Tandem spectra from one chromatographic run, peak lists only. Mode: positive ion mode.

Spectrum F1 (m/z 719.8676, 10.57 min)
107.965	16
158.968	15
200.953	17
216.920	15
226.951	100
242.944	13
243.946	48
270.984	18
293.211	12
294.890	16
294.938	13
310.933	15
311.939	18
312.936	17
340.899	17
348.039	12
362.925	40
363.944	14
378.919	28
379.912	15
404.908	15
420.901	17
430.943	16
444.919	13
446.903	13
447.895	18
462.793	13
466.848	15
469.897	20
472.894	15
494.581	18
498.908	15
515.893	13
601.509	17
692.829	14
717.620	15

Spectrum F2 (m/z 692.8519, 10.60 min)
158.966	16
197.080	12
200.954	26
226.952	100
265.959	13
284.912	13
294.950	18
294.993	18
336.921	26
352.900	30
353.916	15
354.896	12
357.056	15
362.925	13
420.891	48
421.020	20
421.910	12
422.887	29
423.076	20
430.914	25
467.541	12
486.921	13
488.864	15
488.895	18
489.902	17
490.925	13
540.890	13
556.855	18
558.834	16
562.331	16
608.873	14
625.842	14
672.778	17
689.429	14
690.475	12
691.143	13

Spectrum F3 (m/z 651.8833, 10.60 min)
129.999	16
135.004	21
158.967	24
174.952	17
200.950	15
226.952	100
228.953	17
242.924	29
243.945	46
244.985	12
256.009	12
265.963	15
269.255	23
294.949	18
310.926	13
311.006	15
336.939	14
353.275	18
354.893	14
362.840	13
362.939	13
371.170	15
379.919	14
395.248	14
397.220	13
401.906	14
411.204	13
420.869	13
422.945	15
472.913	13
519.370	19
532.831	18
604.397	19
649.364	19
649.436	13
650.308	14

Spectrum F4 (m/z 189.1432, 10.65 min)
108.093	7
119.072	9
132.078	13
133.091	14
133.829	12
134.096	95
134.120	9
135.099	9
137.109	16
146.100	13
148.108	13
149.119	100
149.171	5
150.118	12
151.122	16
158.092	16
159.092	13
160.115	13
172.110	13
173.106	14
174.129	12
175.126	14

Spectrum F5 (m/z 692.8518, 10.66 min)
90.974	18
129.988	19
135.007	20
145.025	16
158.965	18
200.950	70
216.923	39
218.920	17
226.953	100
250.177	17
265.962	18
270.978	21
284.915	19
284.948	13
285.920	17
287.129	26
309.285	15
311.294	18
336.935	38
346.019	15
352.896	40
354.263	15
354.891	14
356.011	13
357.165	16
362.932	25
371.151	14
398.871	13
410.877	13
414.852	15
418.219	16
420.888	17
474.932	14
485.341	14
495.575	21
591.394	18

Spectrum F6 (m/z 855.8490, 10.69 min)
129.994	18
158.964	29
175.967	17
200.947	17
226.952	100
242.930	16
243.955	19
268.933	17
268.956	20
294.939	18
311.931	21
341.976	17
355.177	15
362.932	36
404.891	15
420.896	15
430.913	15
446.885	26
446.978	15
447.906	34
448.913	21
473.904	16
478.873	17
494.578	22
511.890	16
512.980	18
514.898	27
515.897	16
566.908	20
582.877	18
634.883	15
653.966	16
717.608	17
718.616	20
788.408	16
830.823	17

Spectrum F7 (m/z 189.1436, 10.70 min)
118.970	6
128.061	4
134.071	5
134.096	100
135.096	33
145.084	7
148.114	10
149.120	96
150.118	18
159.104	15
160.119	12
170.085	14
172.097	12
172.115	12
173.106	11
174.137	10
175.136	13

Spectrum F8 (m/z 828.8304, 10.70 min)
129.983	15
197.972	15
218.911	14
226.953	100
270.976	14
294.948	42
352.895	15
352.923	23
354.885	20
362.925	31
362.957	23
363.940	13
379.928	21
417.926	19
420.876	22
421.903	39
423.899	27
430.909	15
430.920	14
469.923	18
486.926	19
488.891	15
490.854	25
498.898	24
557.893	38
558.923	18
566.893	18
600.805	16
637.852	14
694.837	15
717.785	14
738.724	14
825.526	19
825.978	15
826.590	17
826.733	15

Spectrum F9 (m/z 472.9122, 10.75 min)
129.994	11
135.003	47
135.027	12
158.964	22
200.953	100
203.095	6
203.819	7
211.100	16
214.033	6
226.954	32
226.982	10
231.105	17
242.918	10
252.971	12
268.954	18
270.992	15
273.733	11
276.939	12
301.212	14
335.111	10
336.909	9
339.020	6
339.105	18
339.143	17
343.225	15
345.907	8
359.968	21
387.307	15
407.202	14
415.792	15
434.130	11
440.272	12
442.257	20
445.969	12
471.336	34
471.370	13

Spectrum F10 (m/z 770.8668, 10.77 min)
158.962	12
209.072	5
226.952	100
227.955	10
259.020	6
282.979	7
293.170	7
294.941	20
295.929	5
296.988	8
311.929	5
339.933	6
361.862	5
362.930	60
363.938	13
364.920	6
366.008	8
368.876	6
396.902	5
404.932	5
430.916	40
430.959	6
447.908	5
471.360	5
481.075	6
496.549	5
498.896	11
500.900	8
568.879	7
570.856	6
634.854	6
635.908	10
641.143	7
655.855	5
736.885	5
767.603	5

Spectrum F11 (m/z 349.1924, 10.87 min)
165.166	69
201.048	52
217.046	52
228.033	97
230.066	100
241.058	29
289.208	72
336.176	95
347.175	93

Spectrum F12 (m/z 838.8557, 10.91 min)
129.999	6
158.962	8
172.110	7
216.934	7
219.937	7
226.953	57
270.974	5
291.146	8
294.944	16
362.925	43
363.939	6
364.932	7
381.291	6
420.864	6
421.878	7
430.912	100
430.993	6
431.925	10
440.230	6
446.886	5
451.879	5
466.543	5
469.871	6
473.428	6
481.657	5
488.864	8
489.374	6
498.906	32
499.893	14
500.912	6
537.241	6
566.884	17
567.908	5
612.546	8
638.894	6
770.817	5

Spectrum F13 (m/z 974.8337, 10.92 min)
129.985	16
158.965	19
216.926	11
226.951	49
227.955	11
228.956	13
269.002	12
270.980	14
294.940	24
307.217	17
362.926	36
399.918	15
430.913	100
431.920	20
432.920	12
480.845	16
496.932	14
498.904	65
501.895	12
537.910	12
557.052	14
566.889	52
566.979	11
567.899	16
568.909	13
609.284	12
609.363	17
634.879	33
644.914	11
663.949	16
702.865	30
704.845	16
770.822	12
770.842	12
775.426	12
814.823	11

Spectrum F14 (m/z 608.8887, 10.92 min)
132.988	8
158.961	11
197.972	11
200.954	76
203.064	13
221.134	11
226.956	39
228.956	12
265.949	8
265.974	15
268.960	8
270.981	22
294.939	10
305.208	14
311.119	11
325.160	12
336.929	100
337.388	8
375.261	12
393.275	8
396.316	12
401.930	8
404.917	40
405.919	12
407.166	9
430.904	11
447.307	9
447.907	15
472.912	24
486.855	8
514.894	8
539.319	11
564.981	9
582.893	14
606.400	11
607.385	8

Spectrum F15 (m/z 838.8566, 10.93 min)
158.965	13
226.951	94
227.956	10
249.878	8
260.948	9
272.098	9
294.941	38
362.926	95
363.924	15
366.091	9
430.912	100
431.008	9
431.920	17
432.844	9
432.910	8
433.934	8
437.182	8
449.071	9
488.880	9
495.569	8
498.897	39
498.957	10
499.916	8
501.938	9
511.223	9
555.948	10
562.815	9
566.873	9
568.891	9
574.857	8
584.487	9
630.974	10
640.195	8
650.885	9
702.868	14
772.601	8

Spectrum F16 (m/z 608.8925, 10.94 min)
124.048	11
158.968	19
200.952	100
201.253	9
201.955	11
208.951	10
226.952	23
227.951	9
233.160	10
246.932	8
251.163	6
255.235	10
265.973	11
268.944	8
270.983	9
273.170	9
283.262	7
297.026	9
298.927	9
311.933	7
312.875	6
336.922	21
337.029	7
337.062	9
345.122	7
362.922	10
378.918	10
404.917	11
409.195	7
488.840	6
502.884	5
503.750	6
528.813	8
575.286	7
606.417	8
607.388	7

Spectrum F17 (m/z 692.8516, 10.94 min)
129.987	20
132.981	21
158.961	19
159.002	15
200.953	26
216.925	65
218.920	34
226.950	100
227.068	19
247.117	18
255.121	14
277.174	18
284.908	19
294.934	15
295.125	18
298.929	14
320.903	15
352.899	47
353.057	14
353.912	20
354.897	32
362.932	22
381.983	15
392.178	17
404.928	16
420.878	15
420.953	18
421.881	19
430.911	21
434.892	18
472.894	18
474.966	17
502.884	14
504.883	16
556.840	16
689.599	16

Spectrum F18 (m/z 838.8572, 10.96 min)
90.980	10
139.073	7
158.964	25
226.950	76
228.956	7
243.949	9
251.125	7
294.936	15
303.059	8
343.911	10
344.875	7
362.926	75
363.924	7
365.935	8
366.964	8
420.884	8
430.915	100
431.920	18
432.922	10
433.060	7
434.901	11
437.191	9
464.923	8
498.907	25
498.968	10
500.895	9
501.234	10
505.149	8
529.551	10
558.871	7
562.966	7
566.886	31
634.168	10
634.858	8
680.858	7
756.550	9

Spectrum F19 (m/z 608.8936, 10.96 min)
128.954	11
132.988	10
135.004	13
200.954	49
201.962	11
226.951	19
247.133	8
250.958	8
265.969	17
266.930	13
266.962	13
267.968	7
268.950	11
270.982	13
294.944	10
325.020	9
336.924	100
337.054	9
338.958	12
362.928	10
402.476	8
402.946	10
404.911	31
422.875	9
441.931	13
446.894	10
472.912	10
473.887	8
525.843	9
544.864	9
548.368	8
558.842	10
566.893	10
605.874	12
607.276	8
607.325	9

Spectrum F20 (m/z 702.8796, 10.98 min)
129.987	5
134.999	3
158.962	23
159.967	4
160.968	4
197.077	3
200.953	4
207.059	3
211.091	4
220.989	3
225.939	4
226.952	100
227.955	10
228.957	5
232.930	3
242.933	3
251.078	4
270.980	4
292.884	4
294.938	17
321.206	4
341.167	4
345.104	3
360.946	4
362.929	32
363.930	8
430.918	14
438.869	4
496.088	4
498.876	3
502.871	3
524.867	4
556.831	4
592.793	4
640.836	5
701.303	4

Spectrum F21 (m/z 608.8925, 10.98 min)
90.974	7
129.989	18
135.001	15
158.963	20
197.975	7
200.953	100
203.149	7
226.954	21
226.984	8
243.058	10
265.958	8
266.982	16
268.970	11
270.976	16
292.955	8
298.307	7
336.925	26
339.207	9
366.906	8
367.273	7
379.944	9
394.891	8
398.891	10
426.093	7
434.897	7
437.182	8
437.212	7
451.868	9
492.319	9
538.897	7
549.235	7
564.408	8
583.887	8
606.124	7
606.384	9
607.379	9

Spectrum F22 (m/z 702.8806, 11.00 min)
123.042	4
135.006	5
158.966	16
159.970	4
174.933	5
178.114	3
193.088	4
200.946	4
226.953	100
227.951	7
228.956	3
243.030	4
270.984	4
294.941	16
295.944	4
296.012	5
307.224	3
311.290	4
333.950	4
362.925	42
363.925	4
365.940	4
366.366	3
368.873	4
383.299	5
424.924	5
430.913	15
459.298	4
491.269	5
502.876	4
514.885	4
559.333	4
602.846	4
643.560	3
647.327	4
699.619	3

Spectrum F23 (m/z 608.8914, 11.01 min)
123.049	7
132.982	9
140.958	7
158.965	24
171.889	6
174.941	9
197.978	8
200.953	100
201.954	7
202.954	5
226.951	22
234.905	6
239.962	6
242.918	5
265.958	9
268.936	10
270.984	8
271.981	9
294.941	8
310.927	6
311.930	16
336.932	7
337.944	7
348.916	9
362.925	13
364.935	7
381.968	6
404.900	6
419.999	6
430.910	6
473.363	9
539.397	5
553.568	6
561.500	7
582.868	8
606.406	11

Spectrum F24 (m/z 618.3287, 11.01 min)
100.998	10
158.963	9
196.974	13
200.951	14
216.928	10
218.917	11
226.954	13
227.084	13
227.957	11
249.161	8
250.880	9
270.974	12
277.148	10
312.317	13
315.059	32
317.051	14
323.089	8
333.071	36
334.070	9
335.064	16
336.077	8
366.900	8
410.889	9
479.344	9
515.355	10
521.221	100
522.229	63
523.228	44
524.218	25
525.223	9
549.418	9
560.811	8
577.295	14
579.292	11
580.277	9
584.383	9

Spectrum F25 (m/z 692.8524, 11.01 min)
76.078	10
137.058	11
148.931	11
158.964	15
200.953	31
216.924	49
218.917	12
226.956	100
228.959	10
244.985	14
255.124	17
261.145	9
267.965	12
268.943	13
284.908	12
294.954	19
295.940	10
298.915	9
352.905	35
353.922	13
354.892	14
354.941	11
357.168	15
362.926	18
375.944	11
396.320	10
399.926	15
422.888	11
423.027	13
441.868	10
447.374	11
472.917	12
518.540	11
519.030	11
689.434	14
690.495	16

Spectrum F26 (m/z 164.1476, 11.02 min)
91.054	8
93.055	3
94.063	9
103.057	8
105.061	8
106.065	6
107.071	7
108.076	5
118.071	6
119.060	6
120.082	40
121.089	7
133.094	6
134.097	87
135.105	100
135.177	2
136.107	22
136.972	2
137.109	6
137.933	3
147.100	6
148.112	17
149.122	29
150.091	8
162.126	5

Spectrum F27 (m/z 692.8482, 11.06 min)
158.964	23
181.163	12
197.975	9
200.952	39
216.928	28
218.924	9
219.932	13
221.150	9
226.952	100
242.925	10
244.980	11
261.107	11
271.037	9
294.940	12
298.917	10
334.162	10
352.900	10
353.104	11
353.919	10
354.901	12
362.926	24
364.943	9
374.922	10
407.211	11
420.881	10
421.719	10
424.166	10
437.912	16
472.881	11
493.328	9
524.472	10
540.889	23
552.970	9
566.876	9
633.544	10
666.799	11

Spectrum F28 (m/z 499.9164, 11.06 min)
90.976	7
120.989	8
123.047	6
147.105	7
158.965	100
159.201	7
159.967	7
160.023	3
161.021	5
161.072	5
176.980	8
177.096	6
197.077	7
200.949	10
200.971	3
211.069	3
226.952	74
227.024	5
227.075	3
227.959	8
228.005	6
230.938	8
231.030	4
231.926	4
252.883	5
260.118	5
294.943	6
298.923	4
300.001	5
333.253	4
375.219	6
385.172	7
411.099	3
441.221	3
497.243	4
497.576	10

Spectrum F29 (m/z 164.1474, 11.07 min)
91.054	4
94.063	4
103.061	4
104.053	5
105.073	4
106.067	6
107.074	8
108.083	2
116.064	4
117.070	5
118.062	5
119.070	14
120.083	21
121.100	3
132.079	5
133.081	4
134.097	59
135.104	100
136.102	5
137.053	3
137.112	4
146.099	6
148.111	15
149.121	24
150.121	5

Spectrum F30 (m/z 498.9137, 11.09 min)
90.978	9
90.993	5
148.936	5
151.073	4
158.965	99
159.965	4
160.965	10
162.944	7
164.941	6
216.917	5
226.197	7
226.952	100
227.953	6
230.933	5
235.137	5
239.962	5
242.918	8
243.291	4
252.873	8
265.126	5
270.889	7
275.993	5
294.934	9
295.024	4
309.104	8
323.118	10
409.277	5
411.204	4
455.310	4
479.257	6
495.565	11
495.585	8
496.156	4
496.568	31
497.286	6
497.380	7

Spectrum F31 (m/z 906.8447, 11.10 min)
129.990	14
158.966	38
162.941	14
216.923	10
226.953	100
228.953	14
265.962	10
294.940	13
325.031	12
337.952	11
352.894	10
362.928	77
363.927	15
365.012	13
426.296	12
430.913	73
462.888	12
472.909	11
492.346	12
498.906	77
499.810	11
500.897	14
539.393	16
566.892	46
568.893	11
587.857	12
634.877	16
636.883	11
681.317	17
693.841	12
701.589	12
702.869	14
748.352	11
767.732	11
892.576	13
904.680	11

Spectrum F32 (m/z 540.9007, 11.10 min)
129.992	8
135.003	18
158.960	8
197.972	8
200.952	100
201.951	8
209.058	3
209.138	3
216.920	9
226.949	13
227.954	6
232.226	3
268.970	4
270.977	9
271.984	8
282.328	3
295.147	11
305.162	8
308.915	8
336.928	11
337.155	7
338.922	6
339.028	6
351.213	6
371.412	4
375.076	6
378.654	6
397.304	6
407.166	4
421.265	7
471.348	4
475.236	5
483.274	6
510.348	7
537.795	8
538.224	5

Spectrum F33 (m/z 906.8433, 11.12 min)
158.965	40
159.965	9
216.928	9
226.955	45
228.965	12
241.225	10
242.937	9
294.939	20
311.154	10
336.932	10
362.929	57
363.926	11
364.943	12
379.026	10
404.936	8
430.915	100
431.921	27
479.837	10
483.191	9
498.902	28
499.006	13
499.904	10
529.465	11
530.867	9
539.023	8
566.891	24
567.918	17
609.894	11
624.837	11
634.891	21
654.838	11
702.887	8
774.319	10
816.398	9
832.116	8
838.040	9

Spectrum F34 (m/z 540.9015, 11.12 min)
129.989	18
132.963	16
135.004	38
138.816	15
158.965	15
159.970	17
197.072	7
200.836	16
200.955	100
201.952	14
202.116	7
216.920	15
226.956	32
233.033	13
238.116	13
240.089	13
252.892	22
253.075	22
265.963	32
266.963	17
267.056	24
279.975	18
294.938	13
297.061	17
301.209	12
339.168	15
369.176	18
407.271	17
481.273	9
481.482	11
495.270	10
501.432	11
523.333	19
538.663	14
539.319	9

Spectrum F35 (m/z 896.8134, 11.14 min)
158.965	26
200.955	36
226.951	100
242.940	13
255.121	13
265.952	17
294.945	17
336.935	13
352.883	19
354.899	25
362.925	35
379.921	17
404.916	16
406.961	13
420.887	19
421.886	14
430.913	30
459.204	17
472.900	13
486.930	16
488.867	16
495.398	14
498.897	14
540.911	15
556.874	15
557.883	13
570.990	16
624.873	13
627.835	17
634.856	14
734.803	16
760.816	12
876.724	15
892.855	12
894.628	22
894.812	17

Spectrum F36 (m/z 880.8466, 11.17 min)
122.097	17
188.968	13
198.956	13
200.949	24
217.106	17
226.952	100
243.940	14
265.969	13
294.940	14
298.019	21
336.936	13
362.936	14
383.300	16
430.912	19
472.904	20
474.928	12
515.477	14
521.127	15
537.924	15
540.894	13
566.878	25
605.538	12
608.877	23
610.907	21
657.999	16
673.894	30
676.852	19
676.887	19
702.798	13
718.877	16
744.852	16
776.747	13
812.877	13
850.252	16
877.638	13
878.576	13

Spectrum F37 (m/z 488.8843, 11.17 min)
90.978	10
132.988	12
150.133	18
158.962	24
200.948	32
216.922	66
218.916	22
222.154	15
226.951	100
229.806	5
230.921	11
240.919	14
251.126	15
265.966	12
266.099	14
277.175	13
287.120	8
308.911	15
311.150	17
324.357	13
352.901	13
354.904	8
355.171	9
355.283	10
357.135	9
360.007	8
362.916	8
363.922	9
366.992	5
379.817	18
412.169	12
446.441	9
451.772	9
460.455	9
487.274	11
487.325	7

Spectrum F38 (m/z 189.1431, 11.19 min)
57.990	4
108.081	10
134.096	100
135.104	12
146.098	11
148.113	8
149.119	69
150.133	11
157.965	3
159.087	10
159.105	10
160.093	8
172.114	18
173.119	9
174.129	11
175.123	10

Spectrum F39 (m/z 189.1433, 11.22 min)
106.903	8
108.908	6
133.073	10
134.097	100
135.099	14
136.030	6
145.073	13
146.085	9
147.103	10
148.108	9
149.122	23
150.124	12
152.007	13
158.095	9
159.090	12
160.111	12
171.091	11
173.111	11
174.125	21
175.131	5

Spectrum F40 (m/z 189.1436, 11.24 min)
78.930	6
106.905	10
131.075	12
134.096	100
135.101	15
146.090	15
148.111	21
149.122	65
150.126	27
157.078	13
159.091	10
160.098	13
173.112	12
173.130	9
174.132	12
176.094	11
189.140	21

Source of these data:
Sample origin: Acropora yongei
Acquired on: maXis
Preparation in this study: Coral tissue extracted in 70% methanol, amitriptyline standard added, methanol blanks on 96-well plates; UPLC C18 with maXis Q-TOF, positive ESI, data-dependent MS/MS.
Sample: method: C18 UPLC, positive ESI, maXis Q-TOF; material: coral tissue extract; extract: 70% methanol
Data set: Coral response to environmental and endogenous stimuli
